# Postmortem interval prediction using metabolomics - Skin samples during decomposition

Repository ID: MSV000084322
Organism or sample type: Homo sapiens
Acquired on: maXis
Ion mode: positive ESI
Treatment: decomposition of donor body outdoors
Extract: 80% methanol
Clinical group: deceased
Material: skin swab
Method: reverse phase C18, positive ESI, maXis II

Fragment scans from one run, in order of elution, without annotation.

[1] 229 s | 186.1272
m_z <- c(99.079, 117.016, 125.099, 131.971, 145.078, 145.935, 163.115, 164.121, 169.127, 181.118)
int <- c(210, 259, 173, 195, 165, 188, 999, 158, 180, 424)

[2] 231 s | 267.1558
m_z <- c(95.050, 149.086, 192.124, 221.127, 238.109, 248.099, 249.116, 249.153, 250.151, 267.155)
int <- c(158, 150, 158, 130, 213, 173, 161, 199, 167, 999)

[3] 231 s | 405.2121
m_z <- c(157.082, 163.076, 175.097, 213.105, 217.104, 227.123, 231.127, 369.193, 387.196, 405.217)
int <- c(269, 487, 457, 470, 363, 253, 733, 256, 999, 250)

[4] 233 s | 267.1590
m_z <- c(107.081, 108.092, 121.107, 127.075, 184.037, 209.107, 231.104, 249.122, 250.021, 263.077)
int <- c(934, 999, 700, 765, 778, 856, 740, 700, 817, 921)

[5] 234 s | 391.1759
m_z <- c(149.023, 175.091, 203.128, 217.105, 217.132, 231.122, 233.163, 245.131, 373.213, 389.185)
int <- c(443, 414, 881, 343, 738, 747, 390, 452, 999, 461)

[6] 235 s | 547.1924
m_z <- c(215.026, 233.063, 233.083, 273.132, 337.015, 337.054, 337.106, 338.102, 339.116, 393.151)
int <- c(35, 52, 99, 34, 34, 135, 999, 172, 45, 34)

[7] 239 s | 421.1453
m_z <- c(149.043, 152.967, 180.978, 211.095, 227.117, 293.121, 385.236, 419.193, 419.238, 421.148)
int <- c(21, 21, 19, 22, 33, 25, 26, 29, 36, 999)

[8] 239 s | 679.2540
m_z <- c(149.099, 169.092, 173.102, 337.059, 337.105, 338.099, 365.137, 366.069, 366.136, 367.135)
int <- c(40, 30, 32, 87, 472, 130, 999, 30, 139, 35)

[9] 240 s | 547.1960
m_z <- c(105.029, 148.995, 233.076, 309.197, 322.137, 337.102, 338.109, 338.233, 339.200, 340.109)
int <- c(35, 36, 184, 44, 36, 999, 393, 36, 36, 33)

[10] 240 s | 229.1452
m_z <- c(104.972, 105.035, 110.105, 149.060, 173.116, 177.096, 182.122, 204.955, 211.092, 211.122)
int <- c(580, 999, 643, 976, 596, 325, 488, 356, 666, 658)

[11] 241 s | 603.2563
m_z <- c(243.105, 261.108, 263.134, 277.180, 314.956, 365.136, 366.038, 366.139, 367.161, 367.208)
int <- c(31, 134, 23, 22, 23, 999, 28, 207, 29, 23)

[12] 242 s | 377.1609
m_z <- c(105.035, 149.065, 160.989, 179.001, 197.015, 215.025, 249.093, 258.102, 295.084, 313.102)
int <- c(609, 213, 423, 199, 398, 151, 161, 999, 462, 221)

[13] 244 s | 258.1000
m_z <- c(139.111, 163.075, 164.079, 165.086, 191.042, 207.045, 209.053, 215.023, 239.156, 258.097)
int <- c(213, 999, 244, 290, 213, 216, 202, 411, 202, 308)

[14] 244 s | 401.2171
m_z <- c(141.047, 141.093, 163.072, 269.016, 307.206, 324.131, 365.239, 383.198, 399.305, 401.213)
int <- c(207, 277, 617, 220, 216, 235, 223, 223, 258, 999)

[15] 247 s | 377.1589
m_z <- c(105.038, 160.989, 197.009, 215.019, 258.098, 259.099, 277.076, 295.082, 313.094, 314.097)
int <- c(198, 178, 131, 183, 999, 98, 80, 396, 122, 85)

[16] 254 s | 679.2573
m_z <- c(97.065, 105.069, 185.145, 337.102, 338.106, 339.121, 365.137, 366.087, 366.135, 367.147)
int <- c(52, 55, 37, 493, 81, 68, 999, 40, 214, 36)

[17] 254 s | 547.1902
m_z <- c(133.082, 163.059, 233.078, 261.096, 309.200, 337.061, 337.107, 338.046, 338.080, 338.111)
int <- c(52, 53, 142, 53, 73, 238, 999, 53, 60, 159)

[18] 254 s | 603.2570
m_z <- c(123.081, 165.126, 221.144, 261.110, 324.168, 365.134, 365.189, 366.041, 366.137, 545.330)
int <- c(66, 54, 37, 219, 39, 999, 53, 38, 193, 39)

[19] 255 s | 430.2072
m_z <- c(125.088, 149.058, 203.097, 235.132, 245.139, 295.157, 355.172, 397.226, 413.218, 414.220)
int <- c(332, 458, 266, 999, 286, 286, 258, 272, 278, 238)

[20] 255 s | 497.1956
m_z <- c(175.113, 257.110, 259.069, 259.093, 261.110, 262.107, 317.097, 377.151, 437.183, 438.170)
int <- c(89, 188, 156, 310, 999, 129, 91, 310, 151, 100)

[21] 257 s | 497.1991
m_z <- c(235.129, 245.141, 259.095, 260.092, 261.107, 262.110, 377.127, 377.160, 435.204, 495.244)
int <- c(45, 44, 999, 89, 601, 91, 53, 40, 49, 60)

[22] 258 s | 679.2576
m_z <- c(159.071, 261.098, 337.103, 338.106, 339.119, 363.180, 365.137, 366.132, 366.145, 367.208)
int <- c(33, 35, 529, 112, 35, 47, 999, 146, 142, 48)

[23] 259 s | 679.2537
m_z <- c(315.186, 337.104, 338.114, 363.182, 365.030, 365.072, 365.137, 366.132, 471.207, 472.190)
int <- c(36, 493, 102, 48, 48, 97, 999, 219, 109, 72)

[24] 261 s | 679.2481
m_z <- c(248.131, 307.150, 337.039, 337.103, 338.104, 365.135, 365.198, 366.135, 367.141, 471.201)
int <- c(33, 40, 50, 617, 143, 999, 31, 190, 44, 72)

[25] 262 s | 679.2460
m_z <- c(337.017, 337.102, 338.102, 351.218, 363.172, 364.180, 365.135, 366.136, 367.140, 367.205)
int <- c(43, 564, 91, 55, 33, 29, 999, 114, 48, 42)

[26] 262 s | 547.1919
m_z <- c(207.136, 233.079, 275.153, 307.164, 309.162, 337.102, 338.117, 339.102, 349.164, 371.200)
int <- c(41, 193, 35, 55, 40, 999, 152, 62, 52, 35)

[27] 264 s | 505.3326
m_z <- c(166.097, 221.131, 233.075, 239.186, 267.148, 268.148, 330.221, 385.187, 463.149, 505.334)
int <- c(58, 60, 55, 56, 150, 106, 53, 59, 65, 999)

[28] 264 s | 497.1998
m_z <- c(175.116, 233.086, 235.132, 255.116, 261.066, 261.110, 377.089, 377.150, 437.176, 497.198)
int <- c(134, 140, 108, 115, 125, 529, 114, 118, 125, 999)

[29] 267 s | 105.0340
m_z <- c(105.000, 105.034, 105.067)
int <- c(196, 999, 189)

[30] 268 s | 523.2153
m_z <- c(238.956, 283.112, 348.155, 365.094, 403.171, 463.198, 487.298, 521.209, 521.309, 523.213)
int <- c(74, 77, 66, 91, 133, 103, 65, 83, 130, 999)

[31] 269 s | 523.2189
m_z <- c(219.113, 366.119, 404.177, 411.231, 463.194, 464.186, 520.345, 521.232, 521.349, 523.213)
int <- c(85, 111, 100, 75, 112, 84, 70, 72, 180, 999)

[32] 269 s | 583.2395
m_z <- c(183.111, 201.102, 201.126, 337.104, 403.176, 463.151, 463.196, 523.214, 581.352, 583.243)
int <- c(75, 74, 123, 110, 86, 137, 156, 237, 82, 999)

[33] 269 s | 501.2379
m_z <- c(143.094, 183.122, 201.133, 233.072, 261.106, 261.151, 262.110, 441.188, 483.268, 499.293)
int <- c(300, 367, 322, 288, 999, 619, 262, 493, 266, 288)

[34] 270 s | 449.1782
m_z <- c(241.139, 245.138, 259.152, 333.089, 411.231, 429.216, 429.237, 430.258, 447.210, 449.177)
int <- c(58, 58, 112, 104, 58, 35, 49, 49, 46, 999)

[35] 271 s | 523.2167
m_z <- c(236.140, 248.909, 261.108, 290.169, 335.223, 337.100, 520.279, 521.278, 521.342, 523.220)
int <- c(274, 274, 447, 270, 270, 349, 293, 357, 428, 999)

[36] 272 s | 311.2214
m_z <- c(108.092, 139.108, 179.108, 193.122, 275.191, 276.204, 293.209, 294.219, 295.175, 295.227)
int <- c(269, 245, 291, 261, 897, 455, 999, 253, 285, 245)

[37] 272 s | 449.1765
m_z <- c(149.048, 181.090, 195.121, 233.084, 241.067, 280.272, 393.073, 429.268, 447.213, 449.176)
int <- c(109, 110, 134, 110, 90, 95, 83, 83, 115, 999)

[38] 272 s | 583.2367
m_z <- c(183.118, 201.134, 337.087, 403.172, 463.203, 523.180, 523.211, 524.227, 581.217, 583.231)
int <- c(99, 104, 134, 110, 232, 149, 251, 94, 136, 999)

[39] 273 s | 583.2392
m_z <- c(184.109, 267.145, 283.127, 307.163, 337.107, 403.194, 523.171, 524.227, 580.362, 583.235)
int <- c(92, 177, 99, 134, 215, 181, 102, 113, 104, 999)

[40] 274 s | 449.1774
m_z <- c(149.053, 193.084, 203.127, 227.128, 241.141, 245.135, 411.253, 429.250, 430.254, 449.181)
int <- c(254, 197, 383, 455, 453, 205, 305, 999, 312, 665)

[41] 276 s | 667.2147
m_z <- c(265.132, 270.166, 335.174, 337.106, 338.100, 353.099, 354.039, 354.102, 355.081, 355.110)
int <- c(17, 19, 32, 439, 99, 999, 23, 154, 22, 20)

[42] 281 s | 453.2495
m_z <- c(155.106, 207.137, 233.046, 233.076, 233.100, 261.089, 265.111, 265.142, 451.216, 451.264)
int <- c(515, 507, 523, 515, 554, 530, 615, 607, 730, 999)

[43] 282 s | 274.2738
m_z <- c(81.074, 197.146, 212.219, 231.084, 235.059, 237.110, 249.990, 256.197, 256.263, 271.097)
int <- c(809, 523, 571, 547, 440, 440, 500, 535, 999, 476)

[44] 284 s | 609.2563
m_z <- c(143.086, 227.138, 337.099, 365.134, 369.152, 429.176, 489.219, 549.225, 550.231, 551.243)
int <- c(496, 631, 824, 432, 508, 999, 549, 695, 929, 625)

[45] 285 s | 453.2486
m_z <- c(149.061, 163.116, 197.117, 233.078, 259.207, 319.087, 391.245, 451.209, 451.269, 453.251)
int <- c(130, 132, 128, 130, 169, 130, 140, 154, 235, 999)

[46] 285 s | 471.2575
m_z <- c(163.109, 227.126, 245.138, 261.110, 263.114, 283.144, 453.206, 453.243, 454.258, 471.262)
int <- c(153, 694, 267, 999, 183, 329, 169, 562, 151, 151)

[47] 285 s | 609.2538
m_z <- c(337.098, 365.139, 366.112, 366.140, 397.248, 549.245, 550.242, 589.338, 606.231, 607.296)
int <- c(440, 999, 157, 214, 133, 277, 173, 139, 130, 202)

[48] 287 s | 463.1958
m_z <- c(118.083, 163.109, 241.157, 347.115, 349.163, 373.077, 416.250, 461.229, 461.295, 463.194)
int <- c(34, 37, 34, 114, 37, 31, 29, 34, 49, 999)

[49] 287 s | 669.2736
m_z <- c(109.071, 163.069, 209.127, 227.147, 295.182, 549.229, 609.256, 611.249, 667.355, 669.276)
int <- c(80, 114, 98, 116, 77, 201, 247, 78, 125, 999)

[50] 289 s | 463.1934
m_z <- c(109.100, 227.128, 243.085, 255.176, 341.155, 347.113, 443.249, 443.272, 461.240, 463.190)
int <- c(81, 117, 102, 87, 109, 125, 101, 102, 78, 999)

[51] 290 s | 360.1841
m_z <- c(95.083, 97.033, 105.032, 163.074, 164.081, 170.122, 173.117, 189.113, 190.116, 323.166)
int <- c(113, 99, 216, 999, 269, 108, 98, 459, 113, 111)

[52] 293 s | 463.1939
m_z <- c(179.047, 227.155, 243.075, 245.052, 283.077, 293.209, 341.163, 443.261, 460.364, 463.191)
int <- c(99, 103, 389, 112, 99, 114, 192, 137, 117, 999)

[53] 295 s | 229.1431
m_z <- c(109.088, 123.084, 149.058, 149.066, 155.106, 173.101, 173.122, 204.981, 211.092, 213.111)
int <- c(663, 454, 817, 999, 418, 409, 463, 836, 781, 545)

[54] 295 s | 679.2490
m_z <- c(335.084, 335.162, 337.102, 337.196, 338.107, 365.059, 365.132, 366.145, 367.117, 367.146)
int <- c(36, 30, 631, 33, 115, 64, 999, 308, 37, 42)

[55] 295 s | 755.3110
m_z <- c(233.090, 243.137, 253.159, 455.185, 635.258, 636.262, 695.286, 696.279, 697.273, 755.304)
int <- c(79, 97, 187, 89, 178, 109, 264, 146, 109, 999)

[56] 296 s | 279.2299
m_z <- c(81.069, 95.081, 121.100, 127.011, 147.104, 233.135, 237.128, 257.083, 262.240, 279.228)
int <- c(178, 183, 205, 165, 181, 167, 173, 175, 202, 999)

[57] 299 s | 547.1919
m_z <- c(227.131, 233.075, 279.158, 335.206, 336.966, 337.041, 337.106, 338.108, 339.139, 339.222)
int <- c(73, 175, 51, 49, 71, 112, 999, 284, 49, 50)

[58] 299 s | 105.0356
m_z <- c(105.035)
int <- c(999)

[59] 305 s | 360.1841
m_z <- c(105.034, 149.025, 163.077, 164.083, 179.066, 189.109, 201.147, 323.223, 341.174, 343.161)
int <- c(108, 67, 999, 68, 130, 70, 90, 170, 63, 67)

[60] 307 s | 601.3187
m_z <- c(227.128, 261.097, 261.115, 271.224, 365.141, 397.212, 397.239, 398.230, 583.303, 584.323)
int <- c(564, 346, 380, 336, 999, 333, 349, 342, 790, 368)

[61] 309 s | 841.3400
m_z <- c(195.113, 279.161, 279.183, 526.268, 721.318, 781.249, 781.319, 782.328, 783.316, 841.335)
int <- c(82, 106, 102, 92, 126, 115, 310, 191, 96, 999)

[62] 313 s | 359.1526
m_z <- c(105.034, 121.031, 123.067, 137.094, 163.076, 164.079, 179.070, 180.071, 323.215, 357.208)
int <- c(148, 180, 103, 113, 999, 145, 905, 167, 109, 272)

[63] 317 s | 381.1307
m_z <- c(163.084, 189.124, 189.163, 209.101, 237.131, 257.143, 266.138, 281.008, 283.109, 381.125)
int <- c(63, 91, 93, 71, 82, 96, 60, 63, 79, 999)

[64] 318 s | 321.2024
m_z <- c(145.089, 172.146, 175.098, 247.028, 259.164, 318.289, 319.227, 319.264, 319.298, 321.207)
int <- c(582, 459, 426, 491, 491, 524, 664, 582, 844, 999)

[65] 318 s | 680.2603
m_z <- c(243.085, 335.221, 337.100, 337.228, 338.103, 365.133, 365.223, 366.091, 366.139, 367.136)
int <- c(30, 63, 435, 40, 64, 999, 29, 67, 196, 35)

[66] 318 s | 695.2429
m_z <- c(163.069, 318.292, 335.177, 335.220, 337.063, 337.100, 365.138, 381.018, 381.133, 382.132)
int <- c(110, 115, 100, 201, 132, 380, 93, 103, 999, 300)

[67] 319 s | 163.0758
m_z <- c(93.955, 105.018, 105.035, 163.073)
int <- c(18, 95, 392, 999)

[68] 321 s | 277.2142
m_z <- c(94.076, 95.081, 105.034, 107.074, 107.090, 135.106, 154.122, 175.092, 177.023, 277.211)
int <- c(227, 249, 645, 231, 231, 267, 350, 231, 213, 999)

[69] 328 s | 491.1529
m_z <- c(105.036, 149.058, 160.988, 267.048, 334.095, 335.091, 335.182, 371.073, 389.090, 475.106)
int <- c(227, 462, 350, 119, 999, 350, 123, 226, 181, 350)

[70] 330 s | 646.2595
m_z <- c(149.036, 149.062, 315.121, 316.119, 332.152, 333.204, 335.194, 337.051, 337.103, 338.115)
int <- c(89, 315, 600, 85, 220, 94, 87, 115, 999, 116)

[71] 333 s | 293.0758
m_z <- c(113.059, 121.064, 137.092, 147.117, 165.099, 275.191, 276.178, 291.199, 291.239, 293.074)
int <- c(84, 85, 98, 79, 84, 89, 89, 87, 81, 999)

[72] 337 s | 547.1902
m_z <- c(181.113, 215.138, 233.078, 274.214, 294.210, 337.001, 337.102, 338.108, 339.111, 545.188)
int <- c(36, 36, 233, 34, 49, 37, 999, 166, 52, 62)

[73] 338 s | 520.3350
m_z <- c(104.108, 163.072, 184.077, 258.114, 283.099, 305.248, 329.192, 337.109, 349.166, 520.333)
int <- c(205, 548, 999, 159, 184, 182, 224, 279, 155, 844)

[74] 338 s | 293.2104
m_z <- c(95.044, 95.056, 151.112, 153.060, 157.102, 167.151, 181.129, 275.209, 277.188, 293.207)
int <- c(112, 74, 91, 72, 94, 70, 74, 110, 93, 999)

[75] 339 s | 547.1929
m_z <- c(233.074, 337.103, 337.222, 338.078, 338.112, 339.089, 339.241, 529.339, 545.173, 545.333)
int <- c(119, 999, 58, 101, 147, 29, 30, 44, 162, 42)

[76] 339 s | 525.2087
m_z <- c(105.033, 121.103, 149.056, 150.066, 261.119, 262.103, 305.075, 305.098, 490.337, 525.206)
int <- c(97, 68, 136, 79, 71, 106, 133, 86, 69, 999)

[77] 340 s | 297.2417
m_z <- c(91.056, 109.095, 141.126, 148.118, 176.107, 277.183, 279.173, 279.227, 280.243, 295.219)
int <- c(302, 283, 313, 242, 268, 332, 343, 999, 250, 276)

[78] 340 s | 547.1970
m_z <- c(213.162, 233.083, 234.080, 234.112, 259.146, 337.103, 338.107, 339.112, 527.341, 545.352)
int <- c(36, 114, 60, 37, 35, 999, 193, 70, 39, 149)

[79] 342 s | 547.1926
m_z <- c(150.059, 233.079, 306.183, 335.222, 337.048, 337.104, 338.108, 339.099, 545.303, 545.367)
int <- c(27, 132, 27, 61, 79, 999, 125, 39, 54, 119)

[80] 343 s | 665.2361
m_z <- c(337.103, 338.056, 338.104, 339.112, 351.120, 352.125, 353.075, 353.131, 370.198)
int <- c(450, 13, 55, 19, 999, 198, 13, 26, 10)

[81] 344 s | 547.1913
m_z <- c(233.076, 255.225, 337.103, 338.028, 338.104, 339.122, 361.142, 545.176, 545.310, 545.340)
int <- c(125, 59, 999, 51, 146, 67, 53, 88, 47, 57)

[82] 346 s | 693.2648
m_z <- c(233.181, 265.265, 337.066, 337.099, 351.109, 365.131, 366.140, 377.248, 379.230, 381.246)
int <- c(211, 230, 306, 415, 999, 702, 424, 227, 230, 281)

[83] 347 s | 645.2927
m_z <- c(149.059, 161.101, 315.126, 316.153, 331.192, 332.152, 332.177, 333.203, 337.104, 338.108)
int <- c(291, 118, 288, 112, 519, 154, 109, 453, 999, 139)

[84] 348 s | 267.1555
m_z <- c(93.075, 135.124, 139.145, 155.050, 165.122, 179.141, 185.151, 205.183, 251.204, 267.157)
int <- c(215, 143, 143, 157, 206, 183, 175, 240, 203, 999)

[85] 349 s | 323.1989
m_z <- c(136.999, 138.003, 155.012, 193.034, 193.063, 211.072, 212.059, 249.124, 267.132, 268.139)
int <- c(999, 60, 273, 80, 144, 634, 56, 155, 569, 151)

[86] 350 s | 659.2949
m_z <- c(228.134, 289.123, 337.105, 338.113, 345.180, 346.185, 365.082, 365.142, 621.401, 657.357)
int <- c(41, 71, 261, 83, 999, 262, 49, 43, 50, 48)

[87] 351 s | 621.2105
m_z <- c(153.074, 243.138, 261.109, 337.054, 337.101, 337.211, 338.109, 339.106, 389.203, 619.368)
int <- c(37, 40, 38, 197, 999, 42, 401, 40, 38, 54)

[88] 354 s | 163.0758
m_z <- c(105.036, 163.074)
int <- c(850, 999)

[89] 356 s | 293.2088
m_z <- c(95.050, 99.081, 121.108, 134.090, 175.135, 177.114, 197.010, 247.185, 253.011, 293.205)
int <- c(98, 122, 116, 111, 108, 106, 100, 100, 130, 999)

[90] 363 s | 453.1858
m_z <- c(105.031, 218.133, 263.229, 271.183, 276.200, 279.226, 399.276, 451.293, 451.331, 453.189)
int <- c(206, 64, 68, 68, 71, 77, 82, 85, 74, 999)

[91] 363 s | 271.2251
m_z <- c(107.078, 138.123, 155.100, 191.177, 219.217, 237.194, 253.110, 253.218, 255.209, 268.050)
int <- c(916, 957, 793, 985, 725, 670, 999, 698, 930, 903)

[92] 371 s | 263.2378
m_z <- c(161.138, 163.157, 164.109, 175.132, 235.229, 241.097, 245.171, 245.228, 261.133, 263.241)
int <- c(82, 75, 92, 95, 84, 84, 93, 190, 106, 999)

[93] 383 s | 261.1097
m_z <- c(261.031, 261.049, 261.073, 261.115)
int <- c(71, 71, 144, 999)

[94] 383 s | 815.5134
m_z <- c(283.126, 351.190, 365.135, 407.208, 423.178, 477.245, 521.322, 730.399, 813.519, 815.515)
int <- c(47, 40, 44, 51, 46, 49, 40, 49, 41, 999)

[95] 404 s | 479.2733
m_z <- c(89.062, 133.087, 191.010, 219.004, 283.170, 349.139, 423.199, 461.353, 465.375, 479.278)
int <- c(182, 309, 161, 713, 452, 200, 202, 178, 999, 541)

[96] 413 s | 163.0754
m_z <- c(91.050, 104.991, 105.036, 105.087, 106.040, 134.082, 163.072)
int <- c(127, 81, 418, 18, 108, 52, 999)

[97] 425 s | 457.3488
m_z <- c(181.132, 203.182, 207.068, 356.211, 383.220, 437.331, 454.172, 455.267, 455.334, 457.348)
int <- c(55, 42, 77, 41, 44, 51, 41, 45, 62, 999)

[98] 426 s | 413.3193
m_z <- c(105.040, 158.100, 185.134, 214.168, 229.153, 273.264, 293.216, 411.317, 411.368, 413.323)
int <- c(75, 50, 53, 50, 47, 56, 55, 70, 100, 999)

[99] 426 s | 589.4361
m_z <- c(121.066, 188.104, 207.092, 334.075, 337.123, 360.280, 365.142, 393.353, 587.391, 589.429)
int <- c(81, 77, 75, 67, 75, 70, 83, 72, 102, 999)

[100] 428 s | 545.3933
m_z <- c(97.082, 117.095, 175.132, 217.169, 337.043, 337.102, 369.194, 443.269, 447.259, 543.373)
int <- c(186, 357, 162, 153, 273, 999, 166, 268, 226, 177)
